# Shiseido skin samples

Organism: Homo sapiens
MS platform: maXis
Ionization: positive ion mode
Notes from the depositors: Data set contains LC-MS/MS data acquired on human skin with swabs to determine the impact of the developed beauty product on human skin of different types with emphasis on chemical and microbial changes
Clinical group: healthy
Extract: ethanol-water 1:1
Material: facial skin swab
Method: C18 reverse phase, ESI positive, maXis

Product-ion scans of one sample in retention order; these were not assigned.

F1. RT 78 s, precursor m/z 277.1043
130.9789, 47% / 178.0624, 35% / 189.0325, 37% / 194.9182, 30% / 198.9273, 35% / 198.9620, 36% / 204.9766, 34% / 206.0201, 25% / 206.9966, 25% / 212.9211, 38% / 216.9340, 44% / 216.9704, 7% / 217.9415, 37% / 219.0555, 60% / 221.9237, 73% / 230.9290, 79% / 232.0209, 34% / 233.0720, 41% / 234.0710, 33% / 234.9505, 93% / 236.9486, 33% / 237.0595, 47% / 239.9353, 25% / 242.9053, 38% / 248.9390, 43% / 249.0714, 23% / 251.0984, 20% / 252.9560, 100% / 254.0042, 35% / 257.0429, 45% / 257.9711, 43% / 258.9678, 41% / 266.9532, 79% / 266.9833, 27% / 270.9676, 21% / 275.1254, 24%

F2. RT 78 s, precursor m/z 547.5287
123.0044, 65% / 157.0872, 68% / 195.0277, 42% / 209.0707, 38% / 214.9161, 60% / 236.9606, 29% / 332.3854, 45% / 345.9890, 17% / 356.8974, 28% / 371.8889, 52% / 415.2506, 37% / 422.9133, 35% / 434.8102, 29% / 452.8422, 55% / 453.9424, 39% / 456.8133, 25% / 457.8206, 39% / 459.8368, 47% / 465.7471, 40% / 466.7872, 26% / 466.9490, 44% / 467.7791, 64% / 474.8255, 60% / 492.8300, 34% / 500.8288, 48% / 501.8002, 41% / 502.8335, 45% / 511.4180, 29% / 520.8334, 40% / 526.9936, 68% / 528.8015, 24% / 528.8574, 19% / 530.7979, 34% / 534.4370, 18% / 544.4311, 36% / 547.5235, 100%

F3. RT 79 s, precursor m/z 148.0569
84.9549, 19% / 96.0330, 32% / 115.0052, 18% / 130.0069, 28% / 130.9968, 37% / 134.9872, 35% / 139.0530, 63% / 148.0550, 100%

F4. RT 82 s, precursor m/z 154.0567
95.0853, 1% / 106.9925, 10% / 110.0333, 15% / 114.0432, 15% / 116.9745, 6% / 121.0803, 6% / 125.0015, 24% / 125.0537, 10% / 128.0417, 10% / 131.0243, 4% / 132.0471, 6% / 133.9771, 14% / 134.0601, 6% / 137.0157, 7% / 141.0437, 5% / 142.0589, 5% / 144.0260, 6% / 144.0455, 6% / 145.0260, 5% / 154.0560, 100%

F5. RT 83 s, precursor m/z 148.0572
84.9635, 12% / 96.0318, 10% / 102.9696, 9% / 105.0124, 9% / 105.0376, 17% / 106.9628, 7% / 125.0263, 10% / 126.0500, 7% / 126.9719, 7% / 130.0141, 7% / 133.9773, 8% / 139.0522, 100% / 148.0535, 23%

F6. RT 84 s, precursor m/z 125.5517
84.9634, 94% / 88.9900, 34% / 96.0351, 90% / 97.0083, 58% / 99.0030, 72% / 102.9714, 100% / 106.9976, 77% / 107.9681, 70%

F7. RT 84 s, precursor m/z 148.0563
84.9621, 15% / 88.9555, 15% / 104.0350, 18% / 105.0368, 29% / 106.0262, 5% / 115.0096, 13% / 117.0464, 13% / 126.0450, 15% / 128.0603, 10% / 130.9793, 13% / 134.0248, 10% / 138.9951, 13% / 139.0534, 100% / 148.0564, 62%

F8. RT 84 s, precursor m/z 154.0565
86.9650, 4% / 88.0233, 5% / 97.0061, 4% / 98.9730, 2% / 105.0366, 5% / 106.9940, 12% / 111.0186, 4% / 113.0333, 8% / 119.0380, 5% / 125.0016, 15% / 125.0565, 6% / 131.9726, 4% / 132.0436, 18% / 133.0210, 6% / 133.9801, 5% / 134.0875, 5% / 134.9940, 4% / 138.0529, 4% / 142.9871, 6% / 143.0141, 3% / 154.0560, 100%

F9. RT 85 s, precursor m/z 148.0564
87.9523, 13% / 95.0291, 8% / 96.0334, 19% / 100.9882, 11% / 104.0343, 20% / 106.9626, 21% / 113.0369, 35% / 114.0417, 17% / 115.0136, 15% / 119.0086, 14% / 126.0422, 29% / 130.9891, 17% / 131.0667, 4% / 139.0505, 100% / 139.1530, 22% / 140.0407, 18% / 143.1288, 4% / 148.0556, 90%

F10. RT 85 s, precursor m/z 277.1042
145.0179, 2% / 147.0592, 1% / 166.9960, 2% / 180.9215, 2% / 180.9951, 2% / 191.0604, 2% / 194.9081, 11% / 198.9240, 3% / 198.9593, 3% / 199.9283, 4% / 209.0769, 3% / 212.9219, 3% / 219.0265, 3% / 219.0586, 4% / 230.9307, 6% / 233.0637, 4% / 234.9517, 12% / 236.0489, 3% / 236.9476, 3% / 237.0651, 6% / 239.2723, 1% / 242.9003, 4% / 242.9708, 3% / 248.9448, 4% / 250.9423, 2% / 251.9044, 3% / 252.9677, 3% / 257.2529, 4% / 257.9673, 7% / 258.9234, 2% / 258.9730, 1% / 258.9916, 1% / 266.9490, 4% / 269.9176, 1% / 277.1052, 100%

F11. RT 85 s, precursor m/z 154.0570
96.0323, 6% / 105.0368, 5% / 106.9934, 3% / 110.0300, 3% / 114.0445, 7% / 118.9975, 2% / 125.0053, 12% / 125.0529, 5% / 131.9726, 5% / 132.0450, 16% / 132.1429, 2% / 135.9425, 2% / 136.0741, 1% / 141.0473, 15% / 151.0293, 5% / 151.9280, 1% / 154.0578, 100%

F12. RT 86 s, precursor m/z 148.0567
84.9597, 6% / 96.0289, 10% / 105.0410, 9% / 114.0439, 8% / 117.0358, 8% / 120.9801, 4% / 126.0477, 7% / 130.9699, 6% / 139.0515, 100% / 148.0567, 54%

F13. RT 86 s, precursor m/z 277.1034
81.0706, 5% / 152.9534, 4% / 169.0404, 6% / 173.0446, 3% / 194.9163, 6% / 197.0674, 1% / 200.9301, 4% / 207.0231, 7% / 209.0622, 4% / 212.9184, 8% / 217.9362, 5% / 219.0541, 3% / 231.0802, 3% / 234.9539, 11% / 235.9505, 5% / 237.0237, 4% / 237.0689, 3% / 239.9417, 4% / 241.0099, 1% / 248.9378, 5% / 249.0591, 4% / 249.0952, 4% / 251.0755, 8% / 251.9061, 4% / 252.9652, 11% / 253.9581, 4% / 257.2460, 3% / 257.9697, 1% / 258.9395, 2% / 266.9545, 10% / 268.9021, 4% / 271.0408, 3% / 271.2112, 1% / 277.1032, 100%

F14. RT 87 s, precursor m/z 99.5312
79.0214, 94% / 88.0220, 100% / 91.0265, 63% / 97.0263, 58%

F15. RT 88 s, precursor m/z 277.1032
157.0856, 3% / 158.1449, 5% / 164.9260, 4% / 175.0505, 3% / 187.0059, 3% / 192.9774, 3% / 194.9105, 5% / 195.9161, 3% / 196.9039, 2% / 198.9251, 4% / 201.0193, 3% / 207.0567, 3% / 212.9192, 13% / 213.0838, 3% / 213.9264, 6% / 216.9410, 4% / 217.0059, 3% / 230.9341, 7% / 232.9335, 3% / 234.9484, 21% / 237.0596, 4% / 237.9517, 3% / 239.9338, 4% / 240.9411, 5% / 248.9449, 4% / 251.0768, 4% / 252.9588, 9% / 254.0464, 4% / 254.9546, 3% / 255.9801, 4% / 257.2419, 3% / 258.9313, 3% / 266.9568, 7% / 267.9603, 5% / 269.9160, 5% / 277.1041, 100%

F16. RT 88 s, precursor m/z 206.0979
117.0423, 24% / 125.9891, 6% / 126.0604, 4% / 133.9809, 19% / 139.0509, 100% / 182.9779, 9% / 184.9663, 15% / 186.9669, 15% / 188.0740, 14% / 188.9756, 13% / 190.0752, 21% / 197.0373, 16%

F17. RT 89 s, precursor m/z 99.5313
79.0193, 25% / 88.0220, 100% / 90.5251, 35% / 97.5313, 29% / 99.5331, 56%

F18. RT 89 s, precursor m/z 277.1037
152.0610, 2% / 164.9265, 5% / 183.0333, 3% / 188.9666, 3% / 189.0431, 5% / 194.9078, 7% / 198.9278, 5% / 207.0563, 9% / 207.9626, 2% / 210.0726, 2% / 212.9219, 4% / 216.9412, 3% / 217.9423, 3% / 219.0579, 4% / 223.8572, 2% / 230.9299, 12% / 233.1311, 5% / 234.9501, 17% / 235.0287, 2% / 237.0525, 1% / 237.0875, 3% / 248.9374, 14% / 251.0444, 3% / 251.0752, 5% / 252.9600, 8% / 260.9154, 3% / 266.9572, 3% / 267.8424, 1% / 267.9538, 5% / 269.9178, 6% / 272.9255, 3% / 277.1065, 100%

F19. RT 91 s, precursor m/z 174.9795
92.9832, 8% / 102.8977, 1% / 106.9925, 6% / 116.9767, 16% / 125.0036, 8% / 130.0187, 8% / 138.9610, 10% / 139.0070, 2% / 141.0507, 7% / 143.0140, 7% / 154.0558, 14% / 156.9622, 11% / 174.9826, 100%

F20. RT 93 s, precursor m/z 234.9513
90.9499, 9% / 97.0644, 7% / 115.0082, 7% / 116.0043, 8% / 128.9997, 7% / 145.0144, 10% / 149.0146, 12% / 154.0733, 14% / 173.0141, 12% / 184.9421, 11% / 191.0567, 21% / 198.9277, 25% / 200.9439, 14% / 206.9690, 12% / 207.0275, 12% / 209.0703, 11% / 209.2324, 4% / 216.9430, 28% / 217.9386, 16% / 219.0562, 81% / 234.9530, 100%

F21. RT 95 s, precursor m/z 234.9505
115.0081, 8% / 151.0300, 7% / 157.9287, 9% / 173.0495, 16% / 187.0487, 7% / 189.0434, 9% / 191.0679, 6% / 193.1106, 6% / 197.9783, 9% / 198.9310, 14% / 198.9895, 7% / 200.9304, 4% / 203.9456, 9% / 206.9800, 9% / 207.0550, 7% / 208.0294, 4% / 209.0266, 6% / 209.0673, 7% / 210.9505, 6% / 213.0056, 4% / 216.9466, 14% / 219.0519, 26% / 234.9508, 100%

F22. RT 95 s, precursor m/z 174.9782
125.0049, 24% / 138.9630, 27% / 154.0739, 49% / 156.9737, 100% / 157.9593, 16% / 158.0025, 16% / 158.9634, 14% / 162.0498, 24%

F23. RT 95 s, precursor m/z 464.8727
186.1224, 15% / 200.9976, 15% / 209.0718, 19% / 252.9443, 14% / 262.0750, 20% / 272.8554, 15% / 308.8570, 18% / 313.8398, 19% / 314.0381, 19% / 314.8520, 37% / 315.8553, 29% / 324.8484, 21% / 326.8898, 14% / 332.8567, 18% / 347.0175, 17% / 350.8834, 24% / 356.8098, 15% / 358.8292, 21% / 360.3426, 19% / 368.8857, 63% / 374.8149, 37% / 376.8213, 14% / 386.8912, 15% / 388.8860, 14% / 392.8309, 32% / 393.8231, 15% / 394.8342, 15% / 403.8392, 16% / 410.8360, 43% / 428.0393, 14% / 428.8521, 100% / 429.8596, 16% / 430.8670, 20% / 446.8685, 71% / 448.8608, 28% / 448.9193, 15%

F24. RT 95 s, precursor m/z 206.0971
124.0877, 11% / 139.0510, 100% / 142.9846, 21% / 143.9972, 14% / 148.0585, 65% / 154.0799, 12% / 168.9574, 22% / 170.9659, 13% / 182.9834, 24% / 184.9713, 12% / 186.9642, 19% / 188.1428, 24% / 188.9745, 56% / 189.0510, 24%

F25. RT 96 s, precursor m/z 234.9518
103.0530, 1% / 148.0556, 10% / 148.9888, 11% / 151.0276, 6% / 167.0003, 4% / 169.0380, 2% / 173.0485, 10% / 181.0331, 2% / 189.0458, 11% / 191.0617, 15% / 193.9479, 9% / 198.9320, 5% / 199.0635, 5% / 199.1324, 1% / 205.0169, 5% / 207.0537, 16% / 209.0713, 6% / 215.0809, 6% / 219.0535, 9% / 224.0506, 5% / 234.9536, 100%

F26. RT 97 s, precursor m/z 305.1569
123.1136, 5% / 161.0544, 7% / 193.0534, 10% / 195.2223, 2% / 230.8728, 9% / 260.9133, 5% / 261.1198, 6% / 261.2106, 1% / 279.1709, 5% / 283.0146, 6% / 286.2863, 8% / 287.1080, 4% / 287.9112, 4% / 303.1396, 6% / 305.1570, 100%

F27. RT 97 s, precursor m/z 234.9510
115.0064, 7% / 130.9769, 10% / 148.0571, 14% / 151.0401, 12% / 173.0473, 12% / 180.9219, 10% / 181.0346, 8% / 181.9040, 7% / 191.0639, 5% / 193.9446, 14% / 193.9820, 7% / 198.9315, 16% / 200.9459, 10% / 205.0139, 8% / 209.0696, 10% / 216.0525, 9% / 216.9457, 14% / 219.0549, 55% / 234.9513, 100%

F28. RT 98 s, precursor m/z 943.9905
312.9613, 11% / 565.9600, 2% / 615.7476, 2% / 666.2284, 5% / 725.8773, 4% / 891.0959, 4% / 903.0007, 5% / 943.9928, 100%

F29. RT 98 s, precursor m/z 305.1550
166.0830, 7% / 191.0544, 7% / 197.0428, 6% / 209.0641, 2% / 216.0669, 4% / 219.0559, 5% / 222.9873, 5% / 239.9199, 7% / 248.9487, 4% / 250.9035, 4% / 251.2340, 5% / 259.8914, 6% / 260.9085, 9% / 261.1149, 5% / 261.1345, 6% / 263.0797, 4% / 268.9102, 9% / 276.9126, 4% / 284.9696, 5% / 286.9303, 5% / 288.9681, 4% / 298.0509, 2% / 303.1353, 6% / 303.1845, 5% / 303.2151, 3% / 305.1559, 100%

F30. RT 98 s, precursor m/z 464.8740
196.1009, 32% / 230.1430, 18% / 277.0929, 15% / 290.8972, 17% / 296.8427, 39% / 298.1744, 27% / 313.8878, 27% / 314.8537, 56% / 315.8661, 17% / 316.8499, 20% / 330.3338, 22% / 333.3560, 16% / 339.3975, 17% / 350.8798, 28% / 353.8213, 28% / 356.8159, 38% / 368.8845, 45% / 369.3183, 17% / 370.3483, 22% / 374.8372, 35% / 386.9026, 21% / 393.8358, 25% / 394.8642, 16% / 410.8415, 100% / 412.8387, 16% / 427.8313, 33% / 428.8702, 73% / 430.8770, 20% / 435.8426, 36% / 436.8649, 18% / 437.8581, 14% / 445.4319, 20% / 446.8709, 80% / 447.8719, 38% / 462.9140, 18% / 464.8703, 79%
